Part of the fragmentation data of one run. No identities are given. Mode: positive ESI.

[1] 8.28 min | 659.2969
m/z 136.062 : 12%; 337.108 : 4%; 391.167 : 2%; 583.249 : 2%; 637.312 : 3%; 657.462 : 13%; 659.298 : 100%.

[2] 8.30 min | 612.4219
m/z 283.268 : 2%; 313.198 : 1%; 337.112 : 2%; 608.885 : 5%; 609.375 : 5%; 609.417 : 5%; 609.917 : 4%; 610.413 : 2%; 612.422 : 100%.

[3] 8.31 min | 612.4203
m/z 109.103 : 1%; 117.092 : 4%; 283.274 : 3%; 315.093 : 1%; 317.176 : 2%; 337.106 : 2%; 389.175 : 2%; 446.316 : 1%; 505.348 : 2%; 608.890 : 4%; 609.338 : 4%; 609.401 : 4%; 609.874 : 2%; 609.910 : 2%; 610.355 : 2%; 610.418 : 2%; 612.424 : 100%.

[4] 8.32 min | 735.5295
m/z 365.147 : 3%; 421.239 : 10%; 732.464 : 9%; 732.550 : 4%; 733.469 : 4%; 735.532 : 100%.

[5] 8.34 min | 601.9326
m/z 117.093 : 10%; 175.136 : 9%; 179.071 : 30%; 259.037 : 37%; 315.102 : 100%; 316.104 : 11%; 365.141 : 12%; 427.193 : 6%; 443.185 : 12%; 471.182 : 22%; 472.185 : 7%; 499.251 : 35%; 500.251 : 11%; 501.262 : 14%; 527.245 : 54%; 528.248 : 13%; 545.254 : 51%; 546.259 : 14%.

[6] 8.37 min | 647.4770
m/z 337.110 : 100%; 338.112 : 10%; 647.479 : 51%.

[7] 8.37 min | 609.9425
m/z 117.092 : 16%; 125.002 : 12%; 175.134 : 12%; 180.996 : 6%; 323.087 : 8%; 367.118 : 8%; 389.253 : 8%; 445.323 : 8%; 447.298 : 7%; 489.346 : 8%; 490.354 : 6%; 505.337 : 7%; 605.053 : 6%; 606.912 : 6%; 607.406 : 10%; 608.379 : 100%.

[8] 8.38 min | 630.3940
m/z 323.091 : 5%; 325.206 : 5%; 337.112 : 5%; 367.120 : 5%; 401.295 : 6%; 445.320 : 4%; 489.355 : 5%; 490.353 : 5%; 577.400 : 5%; 603.413 : 5%; 621.424 : 5%; 627.425 : 14%; 628.412 : 16%; 630.393 : 100%.

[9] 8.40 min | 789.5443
m/z 310.285 : 2%; 337.110 : 5%; 365.145 : 2%; 445.240 : 3%; 446.241 : 2%; 551.327 : 8%; 552.326 : 3%; 775.553 : 2%; 785.490 : 2%; 787.476 : 2%; 787.517 : 3%; 787.951 : 3%; 789.544 : 100%.

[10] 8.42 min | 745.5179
m/z 133.087 : 1%; 149.062 : 1%; 309.280 : 2%; 310.286 : 2%; 731.528 : 1%; 742.484 : 1%; 743.410 : 1%; 743.459 : 2%; 745.518 : 100%.

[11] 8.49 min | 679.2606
m/z 309.285 : 6%; 337.109 : 45%; 338.112 : 11%; 365.140 : 100%; 366.143 : 18%; 367.144 : 4%.

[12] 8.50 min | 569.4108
m/z 133.090 : 1%; 287.156 : 1%; 337.110 : 1%; 567.331 : 1%; 567.371 : 2%; 567.877 : 1%; 569.410 : 100%.

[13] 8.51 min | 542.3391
m/z 85.103 : 5%; 125.002 : 6%; 133.088 : 6%; 233.081 : 5%; 309.277 : 7%; 323.094 : 10%; 337.109 : 12%; 357.268 : 8%; 367.115 : 8%; 401.294 : 19%; 411.150 : 7%; 445.319 : 16%; 489.349 : 7%; 499.206 : 6%; 533.373 : 7%; 539.377 : 8%; 540.350 : 5%; 542.339 : 100%.

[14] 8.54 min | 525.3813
m/z 164.998 : 3%; 522.606 : 10%; 523.330 : 3%; 523.368 : 3%; 523.587 : 3%; 525.384 : 100%.

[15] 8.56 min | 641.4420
m/z 117.092 : 1%; 169.028 : 1%; 175.133 : 1%; 186.123 : 1%; 297.297 : 1%; 313.186 : 1%; 325.203 : 6%; 326.208 : 2%; 337.109 : 4%; 389.258 : 2%; 390.262 : 1%; 447.296 : 1%; 505.335 : 1%; 637.901 : 1%; 638.433 : 1%; 639.392 : 1%; 639.429 : 1%; 641.443 : 100%.

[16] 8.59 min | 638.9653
m/z 117.093 : 33%; 133.088 : 16%; 175.137 : 20%; 186.125 : 22%; 313.202 : 15%; 325.200 : 100%; 326.198 : 16%; 337.110 : 87%; 389.259 : 16%; 447.295 : 15%; 481.265 : 14%; 495.272 : 15%; 621.420 : 14%; 635.428 : 28%; 636.353 : 14%; 636.435 : 32%; 637.399 : 26%; 637.450 : 21%.

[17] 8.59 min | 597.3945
m/z 115.078 : 3%; 117.092 : 3%; 574.397 : 5%; 574.883 : 4%; 594.359 : 3%; 595.365 : 7%; 595.409 : 5%; 597.396 : 100%.

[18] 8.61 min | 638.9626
m/z 117.093 : 17%; 175.135 : 16%; 325.205 : 100%; 326.207 : 16%; 331.218 : 16%; 337.108 : 68%; 338.117 : 10%; 389.249 : 15%; 390.269 : 10%; 505.354 : 12%; 622.445 : 9%; 635.431 : 20%; 636.445 : 17%; 637.404 : 22%.

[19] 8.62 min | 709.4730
m/z 323.093 : 6%; 337.110 : 4%; 365.140 : 98%; 366.143 : 18%; 367.117 : 4%; 367.148 : 5%; 401.291 : 9%; 445.317 : 7%; 446.323 : 3%; 489.357 : 3%; 705.939 : 3%; 706.451 : 3%; 707.426 : 10%; 707.498 : 12%; 707.923 : 3%; 709.471 : 100%.

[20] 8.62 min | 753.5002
m/z 323.091 : 5%; 337.106 : 3%; 365.140 : 3%; 367.116 : 7%; 401.294 : 4%; 445.317 : 12%; 446.320 : 2%; 507.276 : 3%; 750.465 : 2%; 751.454 : 2%; 751.526 : 9%; 753.497 : 100%.

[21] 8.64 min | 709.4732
m/z 323.091 : 11%; 337.112 : 6%; 339.256 : 3%; 365.141 : 91%; 366.142 : 17%; 367.117 : 6%; 401.293 : 16%; 445.322 : 10%; 706.393 : 4%; 706.430 : 4%; 707.427 : 12%; 707.493 : 9%; 707.918 : 3%; 709.472 : 100%.

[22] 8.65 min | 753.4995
m/z 177.119 : 2%; 323.093 : 5%; 337.112 : 7%; 339.258 : 2%; 367.116 : 10%; 383.283 : 3%; 401.295 : 5%; 411.150 : 3%; 445.321 : 14%; 446.318 : 3%; 489.344 : 3%; 507.274 : 5%; 751.440 : 2%; 751.529 : 9%; 753.498 : 100%.

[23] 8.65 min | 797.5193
m/z 323.094 : 5%; 367.118 : 6%; 383.280 : 2%; 401.282 : 2%; 411.146 : 2%; 445.318 : 7%; 463.250 : 2%; 489.348 : 4%; 490.344 : 2%; 507.278 : 2%; 551.298 : 2%; 794.497 : 2%; 794.962 : 2%; 795.453 : 2%; 795.514 : 4%; 795.551 : 5%; 795.992 : 2%; 797.524 : 100%.

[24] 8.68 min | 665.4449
m/z 136.064 : 9%; 323.095 : 12%; 325.207 : 4%; 339.259 : 5%; 357.265 : 11%; 358.269 : 3%; 365.140 : 6%; 401.290 : 14%; 402.293 : 5%; 437.226 : 4%; 445.312 : 6%; 481.255 : 3%; 662.402 : 3%; 662.503 : 5%; 663.398 : 10%; 663.478 : 19%; 663.903 : 5%; 665.446 : 100%.

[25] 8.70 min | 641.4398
m/z 115.077 : 2%; 133.084 : 3%; 325.203 : 16%; 326.199 : 2%; 337.109 : 17%; 338.110 : 3%; 638.390 : 3%; 639.396 : 5%; 639.449 : 4%; 641.440 : 100%.

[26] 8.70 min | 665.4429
m/z 136.062 : 10%; 323.088 : 11%; 325.198 : 4%; 357.265 : 16%; 365.139 : 3%; 401.296 : 14%; 402.289 : 4%; 437.228 : 4%; 445.326 : 3%; 662.424 : 3%; 662.510 : 4%; 663.397 : 6%; 663.471 : 14%; 663.891 : 4%; 665.443 : 100%.

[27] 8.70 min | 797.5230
m/z 184.076 : 1%; 323.094 : 3%; 337.111 : 2%; 357.264 : 2%; 367.120 : 5%; 383.282 : 2%; 401.293 : 4%; 411.141 : 2%; 445.321 : 7%; 446.322 : 2%; 489.341 : 3%; 507.274 : 2%; 795.470 : 1%; 795.558 : 5%; 797.526 : 100%.

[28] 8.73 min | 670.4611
m/z 117.093 : 2%; 325.202 : 2%; 337.106 : 1%; 365.140 : 3%; 667.445 : 7%; 667.514 : 4%; 668.438 : 2%; 668.511 : 3%; 670.464 : 100%.

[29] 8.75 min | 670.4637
m/z 117.094 : 1%; 175.132 : 1%; 325.201 : 2%; 365.138 : 1%; 366.144 : 1%; 389.252 : 1%; 447.310 : 1%; 563.391 : 1%; 621.427 : 1%; 666.447 : 1%; 667.398 : 3%; 667.445 : 4%; 667.516 : 3%; 668.416 : 2%; 668.466 : 2%; 668.516 : 2%; 670.463 : 100%.

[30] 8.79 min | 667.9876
m/z 99.082 : 4%; 117.092 : 5%; 175.135 : 4%; 233.174 : 4%; 279.063 : 6%; 313.240 : 4%; 323.094 : 5%; 325.206 : 4%; 357.267 : 17%; 358.264 : 5%; 365.143 : 7%; 401.294 : 13%; 437.230 : 4%; 445.320 : 5%; 447.300 : 6%; 505.344 : 5%; 665.444 : 100%; 666.449 : 44%.

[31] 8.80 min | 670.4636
m/z 117.093 : 1%; 175.131 : 1%; 186.126 : 1%; 233.175 : 1%; 325.198 : 1%; 331.215 : 1%; 365.145 : 1%; 389.250 : 1%; 407.208 : 3%; 447.295 : 1%; 505.337 : 1%; 543.232 : 1%; 563.381 : 1%; 621.429 : 1%; 667.413 : 2%; 667.465 : 2%; 667.523 : 1%; 670.463 : 100%.

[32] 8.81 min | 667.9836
m/z 117.093 : 4%; 279.066 : 3%; 295.228 : 6%; 323.089 : 6%; 325.204 : 4%; 357.267 : 14%; 365.140 : 7%; 389.250 : 3%; 401.293 : 7%; 437.234 : 5%; 445.320 : 4%; 447.299 : 4%; 505.334 : 5%; 563.385 : 4%; 664.476 : 3%; 665.446 : 100%; 666.449 : 44%.

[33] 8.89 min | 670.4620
m/z 115.079 : 2%; 116.080 : 1%; 157.111 : 1%; 197.013 : 1%; 325.201 : 2%; 337.107 : 2%; 365.136 : 2%; 389.255 : 1%; 407.213 : 3%; 563.391 : 1%; 667.443 : 5%; 667.517 : 1%; 668.413 : 3%; 668.450 : 3%; 670.461 : 100%.

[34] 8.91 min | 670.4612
m/z 115.077 : 2%; 169.017 : 3%; 325.201 : 4%; 326.203 : 2%; 337.108 : 2%; 365.138 : 6%; 389.253 : 3%; 407.211 : 5%; 621.431 : 2%; 666.448 : 2%; 667.080 : 2%; 667.443 : 11%; 668.392 : 2%; 668.449 : 6%; 670.462 : 100%.

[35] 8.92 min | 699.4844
m/z 117.091 : 2%; 175.135 : 2%; 337.113 : 2%; 389.258 : 2%; 563.385 : 2%; 696.441 : 2%; 697.468 : 2%; 699.483 : 100%.

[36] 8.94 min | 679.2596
m/z 117.092 : 4%; 337.108 : 53%; 338.111 : 10%; 365.139 : 100%; 366.143 : 24%; 367.144 : 5%.

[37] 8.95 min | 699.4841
m/z 117.091 : 1%; 175.133 : 1%; 311.296 : 2%; 331.210 : 1%; 337.104 : 1%; 389.250 : 1%; 447.298 : 1%; 505.339 : 1%; 563.396 : 1%; 621.423 : 1%; 679.454 : 1%; 680.488 : 1%; 696.428 : 1%; 697.447 : 1%; 699.482 : 100%.

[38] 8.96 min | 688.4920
m/z 59.054 : 11%; 115.076 : 14%; 117.092 : 100%; 175.132 : 41%; 186.125 : 12%; 233.177 : 21%; 313.201 : 18%; 331.213 : 25%; 389.255 : 51%; 447.300 : 58%; 505.340 : 38%; 506.348 : 18%; 563.385 : 20%; 564.384 : 13%; 621.424 : 32%; 679.461 : 21%; 680.473 : 12%; 686.460 : 12%.

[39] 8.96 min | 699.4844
m/z 117.092 : 2%; 157.104 : 1%; 175.132 : 1%; 331.216 : 1%; 337.114 : 1%; 384.334 : 1%; 389.256 : 1%; 390.267 : 1%; 447.294 : 2%; 505.347 : 1%; 561.358 : 1%; 563.395 : 1%; 621.423 : 1%; 696.433 : 1%; 697.471 : 1%; 699.483 : 100%.

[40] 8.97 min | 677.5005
m/z 108.086 : 6%; 115.077 : 3%; 117.092 : 9%; 157.124 : 6%; 175.137 : 6%; 337.107 : 45%; 338.107 : 8%; 365.139 : 100%; 366.142 : 23%.

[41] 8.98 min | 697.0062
m/z 117.092 : 70%; 175.135 : 58%; 186.129 : 44%; 215.145 : 27%; 233.173 : 64%; 313.200 : 37%; 331.211 : 33%; 337.112 : 32%; 371.234 : 26%; 389.252 : 44%; 447.296 : 100%; 505.340 : 70%; 506.346 : 25%; 563.383 : 29%; 564.379 : 22%; 621.423 : 47%; 679.474 : 26%; 695.441 : 30%.

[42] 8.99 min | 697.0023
m/z 117.092 : 100%; 157.100 : 23%; 157.128 : 23%; 175.132 : 50%; 233.179 : 42%; 311.301 : 23%; 313.204 : 24%; 337.108 : 47%; 389.249 : 44%; 447.296 : 71%; 448.299 : 25%; 505.339 : 60%; 563.384 : 65%; 619.405 : 23%; 621.423 : 41%; 679.462 : 49%; 680.478 : 31%; 695.477 : 51%.

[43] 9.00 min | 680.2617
m/z 108.088 : 7%; 115.076 : 5%; 117.091 : 9%; 157.121 : 3%; 175.134 : 6%; 337.108 : 44%; 338.112 : 10%; 365.140 : 100%; 366.143 : 20%; 367.143 : 3%.

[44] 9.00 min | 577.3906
m/z 146.984 : 5%; 261.110 : 25%; 267.155 : 6%; 313.237 : 34%; 314.245 : 6%; 337.060 : 5%; 337.109 : 37%; 338.111 : 6%; 349.153 : 5%; 349.180 : 6%; 357.264 : 21%; 365.143 : 14%; 393.210 : 15%; 437.227 : 16%; 574.397 : 15%; 574.883 : 12%; 575.407 : 48%; 577.391 : 100%.

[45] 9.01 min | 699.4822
m/z 115.077 : 1%; 117.092 : 1%; 157.103 : 1%; 175.136 : 1%; 186.129 : 1%; 313.206 : 1%; 331.206 : 1%; 384.329 : 1%; 389.268 : 1%; 401.352 : 1%; 447.297 : 2%; 448.305 : 1%; 505.328 : 1%; 563.382 : 1%; 621.426 : 1%; 665.607 : 1%; 679.476 : 1%; 699.483 : 100%.

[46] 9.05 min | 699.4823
m/z 105.070 : 2%; 131.086 : 2%; 355.303 : 4%; 384.330 : 44%; 385.333 : 12%; 386.336 : 2%; 401.356 : 22%; 402.359 : 3%; 665.604 : 17%; 666.608 : 5%; 699.483 : 100%.

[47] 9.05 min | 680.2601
m/z 117.092 : 4%; 175.134 : 3%; 337.107 : 44%; 338.110 : 9%; 365.140 : 100%; 366.142 : 22%; 367.147 : 4%; 677.452 : 7%; 677.951 : 5%.

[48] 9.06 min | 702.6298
m/z 131.086 : 4%; 355.303 : 5%; 365.138 : 11%; 384.329 : 65%; 385.335 : 18%; 401.357 : 34%; 402.360 : 10%; 665.605 : 24%; 666.608 : 10%; 667.607 : 4%; 698.975 : 18%; 699.482 : 100%; 699.985 : 83%; 700.487 : 38%; 700.988 : 12%.

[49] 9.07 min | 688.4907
m/z 115.077 : 100%; 117.093 : 32%; 157.124 : 25%; 175.136 : 27%; 233.177 : 18%; 311.182 : 17%; 313.199 : 20%; 329.197 : 19%; 331.214 : 23%; 387.243 : 38%; 389.254 : 37%; 445.280 : 27%; 447.298 : 40%; 503.322 : 21%; 505.340 : 24%; 563.378 : 22%; 621.421 : 24%; 679.470 : 27%.

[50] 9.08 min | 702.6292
m/z 355.300 : 5%; 365.140 : 15%; 384.329 : 48%; 385.332 : 12%; 386.334 : 3%; 401.357 : 24%; 402.361 : 8%; 665.603 : 16%; 666.614 : 8%; 698.976 : 23%; 699.482 : 100%; 699.983 : 71%; 700.486 : 34%; 700.990 : 12%.

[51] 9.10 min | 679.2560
m/z 108.085 : 3%; 115.077 : 3%; 117.092 : 4%; 337.107 : 49%; 338.112 : 9%; 364.361 : 4%; 365.140 : 100%; 366.142 : 28%; 367.144 : 3%; 381.388 : 23%; 382.392 : 6%; 645.635 : 27%; 646.634 : 7%; 677.452 : 6%.

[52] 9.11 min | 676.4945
m/z 108.087 : 4%; 117.092 : 5%; 337.108 : 45%; 338.112 : 5%; 365.139 : 100%; 366.143 : 11%; 381.381 : 4%; 645.630 : 4%.

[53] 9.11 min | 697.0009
m/z 117.094 : 8%; 131.086 : 8%; 233.181 : 11%; 337.113 : 16%; 384.330 : 100%; 385.329 : 13%; 401.356 : 55%; 447.300 : 9%; 505.338 : 9%; 665.606 : 35%; 679.479 : 7%; 695.449 : 10%.

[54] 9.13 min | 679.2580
m/z 337.107 : 45%; 338.111 : 8%; 364.361 : 3%; 365.139 : 100%; 366.142 : 21%; 381.385 : 13%; 645.635 : 11%; 646.636 : 3%; 677.458 : 4%.

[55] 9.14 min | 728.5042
m/z 81.033 : 1%; 117.092 : 3%; 175.135 : 1%; 186.126 : 4%; 331.218 : 1%; 389.256 : 1%; 447.300 : 1%; 621.433 : 1%; 679.462 : 1%; 724.464 : 1%; 724.978 : 3%; 725.474 : 4%; 725.846 : 1%; 725.974 : 2%; 728.504 : 100%.

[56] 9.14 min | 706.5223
m/z 87.044 : 5%; 117.092 : 18%; 157.122 : 7%; 175.134 : 10%; 233.175 : 11%; 323.090 : 5%; 357.267 : 5%; 365.138 : 100%; 366.144 : 23%; 384.330 : 6%; 385.333 : 7%; 401.295 : 10%; 402.360 : 5%; 702.955 : 8%; 703.464 : 7%; 703.539 : 14%; 703.640 : 7%; 704.542 : 9%.

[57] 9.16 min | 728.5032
m/z 117.090 : 2%; 157.108 : 1%; 175.133 : 2%; 186.124 : 1%; 389.251 : 1%; 390.261 : 1%; 447.296 : 2%; 505.342 : 2%; 563.381 : 1%; 621.427 : 1%; 679.461 : 1%; 680.465 : 1%; 724.978 : 1%; 725.471 : 2%; 725.611 : 1%; 725.841 : 1%; 726.490 : 1%; 728.503 : 100%.

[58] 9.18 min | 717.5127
m/z 117.092 : 100%; 157.104 : 36%; 157.123 : 25%; 175.133 : 69%; 186.125 : 30%; 233.176 : 21%; 313.200 : 30%; 331.210 : 21%; 389.254 : 70%; 390.260 : 20%; 447.296 : 91%; 448.302 : 21%; 505.339 : 75%; 563.381 : 48%; 564.386 : 28%; 621.425 : 53%; 622.424 : 23%; 679.466 : 41%.

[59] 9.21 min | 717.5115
m/z 115.077 : 24%; 117.092 : 85%; 157.104 : 22%; 175.135 : 58%; 186.126 : 27%; 233.174 : 35%; 313.203 : 22%; 331.214 : 41%; 371.242 : 23%; 387.240 : 24%; 389.254 : 79%; 447.299 : 100%; 448.300 : 20%; 503.325 : 19%; 505.339 : 87%; 563.385 : 61%; 621.421 : 49%; 679.464 : 43%.

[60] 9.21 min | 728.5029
m/z 117.091 : 1%; 157.101 : 1%; 175.135 : 1%; 186.127 : 1%; 233.177 : 1%; 313.205 : 1%; 331.210 : 1%; 337.107 : 2%; 389.255 : 2%; 447.299 : 2%; 505.334 : 1%; 563.377 : 1%; 621.426 : 1%; 679.465 : 1%; 725.484 : 1%; 728.504 : 100%.

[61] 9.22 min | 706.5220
m/z 87.046 : 14%; 99.082 : 12%; 108.086 : 38%; 115.076 : 18%; 117.093 : 49%; 137.107 : 18%; 157.123 : 20%; 175.135 : 34%; 176.138 : 5%; 233.177 : 18%; 291.218 : 6%; 337.111 : 5%; 365.141 : 100%; 366.145 : 17%; 385.333 : 5%; 401.287 : 5%; 425.316 : 5%; 703.535 : 7%.

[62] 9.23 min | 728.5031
m/z 115.079 : 1%; 117.092 : 1%; 157.125 : 1%; 175.135 : 1%; 186.125 : 1%; 215.146 : 1%; 233.172 : 1%; 337.107 : 3%; 389.255 : 1%; 447.300 : 2%; 505.339 : 1%; 563.377 : 1%; 621.428 : 1%; 679.461 : 1%; 725.494 : 1%; 728.505 : 100%.

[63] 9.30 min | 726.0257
m/z 81.034 : 10%; 115.079 : 19%; 117.094 : 13%; 185.119 : 14%; 186.129 : 21%; 337.111 : 54%; 389.259 : 15%; 447.302 : 19%; 505.336 : 10%; 563.382 : 17%; 564.395 : 10%; 667.327 : 14%; 679.461 : 11%; 723.401 : 58%; 723.488 : 100%; 723.621 : 12%; 724.397 : 28%; 724.486 : 42%.

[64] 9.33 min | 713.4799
m/z 99.081 : 2%; 115.076 : 7%; 117.092 : 4%; 311.190 : 3%; 313.191 : 2%; 337.109 : 4%; 387.233 : 2%; 445.278 : 4%; 447.297 : 4%; 503.325 : 2%; 505.334 : 4%; 563.381 : 2%; 621.422 : 2%; 690.469 : 3%; 690.985 : 2%; 710.473 : 7%; 711.438 : 6%; 713.480 : 100%.

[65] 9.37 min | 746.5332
m/z 99.081 : 25%; 115.077 : 29%; 117.092 : 100%; 157.104 : 28%; 175.135 : 77%; 186.125 : 38%; 233.177 : 27%; 313.199 : 29%; 331.212 : 30%; 371.246 : 26%; 389.255 : 66%; 447.297 : 82%; 505.341 : 73%; 506.342 : 29%; 563.381 : 42%; 621.427 : 43%; 679.464 : 44%; 737.506 : 39%.

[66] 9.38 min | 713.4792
m/z 115.076 : 6%; 175.135 : 2%; 337.110 : 5%; 679.466 : 2%; 690.491 : 3%; 690.985 : 3%; 710.475 : 11%; 711.434 : 7%; 711.474 : 7%; 713.478 : 100%.

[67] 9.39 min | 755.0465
m/z 117.091 : 32%; 157.104 : 13%; 175.133 : 28%; 186.127 : 13%; 233.176 : 12%; 313.195 : 18%; 331.208 : 11%; 337.114 : 13%; 389.254 : 34%; 447.300 : 36%; 505.336 : 26%; 563.386 : 43%; 621.430 : 19%; 622.423 : 10%; 679.458 : 29%; 737.512 : 18%; 752.520 : 11%; 753.496 : 100%.

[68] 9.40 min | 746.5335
m/z 115.077 : 30%; 117.091 : 78%; 157.106 : 29%; 157.122 : 29%; 175.135 : 58%; 186.124 : 32%; 233.177 : 34%; 313.202 : 26%; 331.211 : 26%; 371.241 : 24%; 389.254 : 73%; 447.298 : 88%; 505.338 : 100%; 506.345 : 22%; 563.381 : 70%; 621.427 : 61%; 679.465 : 53%; 737.512 : 47%.

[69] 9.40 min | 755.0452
m/z 117.092 : 53%; 157.114 : 22%; 175.131 : 26%; 186.126 : 19%; 233.175 : 15%; 313.200 : 20%; 331.208 : 14%; 387.236 : 20%; 389.254 : 54%; 447.294 : 51%; 505.343 : 54%; 506.341 : 21%; 563.380 : 45%; 621.428 : 34%; 679.463 : 23%; 680.474 : 15%; 737.504 : 34%; 753.493 : 100%.

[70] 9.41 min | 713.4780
m/z 115.078 : 5%; 337.107 : 7%; 690.475 : 6%; 710.477 : 17%; 711.434 : 7%; 711.477 : 7%; 713.482 : 100%.

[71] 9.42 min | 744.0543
m/z 99.082 : 22%; 115.077 : 80%; 117.092 : 71%; 157.106 : 40%; 175.133 : 63%; 233.176 : 33%; 313.201 : 30%; 331.213 : 40%; 387.235 : 31%; 389.253 : 90%; 445.281 : 31%; 447.297 : 100%; 505.341 : 73%; 563.380 : 59%; 564.386 : 23%; 621.428 : 64%; 679.469 : 57%; 737.511 : 31%.

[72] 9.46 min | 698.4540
m/z 101.061 : 6%; 337.111 : 6%; 384.331 : 15%; 401.359 : 5%; 675.444 : 6%; 675.966 : 8%; 698.455 : 100%.

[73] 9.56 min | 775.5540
m/z 99.081 : 28%; 115.076 : 31%; 117.092 : 83%; 157.104 : 31%; 157.122 : 32%; 175.133 : 85%; 186.125 : 31%; 233.175 : 44%; 313.200 : 30%; 331.213 : 36%; 389.254 : 98%; 447.295 : 100%; 505.339 : 86%; 506.343 : 28%; 563.379 : 75%; 621.420 : 58%; 679.467 : 58%; 737.506 : 52%.

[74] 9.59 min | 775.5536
m/z 99.081 : 26%; 115.075 : 32%; 117.092 : 83%; 157.104 : 26%; 157.123 : 33%; 175.134 : 66%; 186.125 : 36%; 233.176 : 28%; 313.201 : 26%; 331.209 : 29%; 389.253 : 70%; 447.296 : 100%; 448.297 : 22%; 505.339 : 77%; 563.379 : 80%; 621.423 : 57%; 679.467 : 52%; 737.508 : 38%.

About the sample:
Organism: Homo sapiens
MS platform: maXis
Preparation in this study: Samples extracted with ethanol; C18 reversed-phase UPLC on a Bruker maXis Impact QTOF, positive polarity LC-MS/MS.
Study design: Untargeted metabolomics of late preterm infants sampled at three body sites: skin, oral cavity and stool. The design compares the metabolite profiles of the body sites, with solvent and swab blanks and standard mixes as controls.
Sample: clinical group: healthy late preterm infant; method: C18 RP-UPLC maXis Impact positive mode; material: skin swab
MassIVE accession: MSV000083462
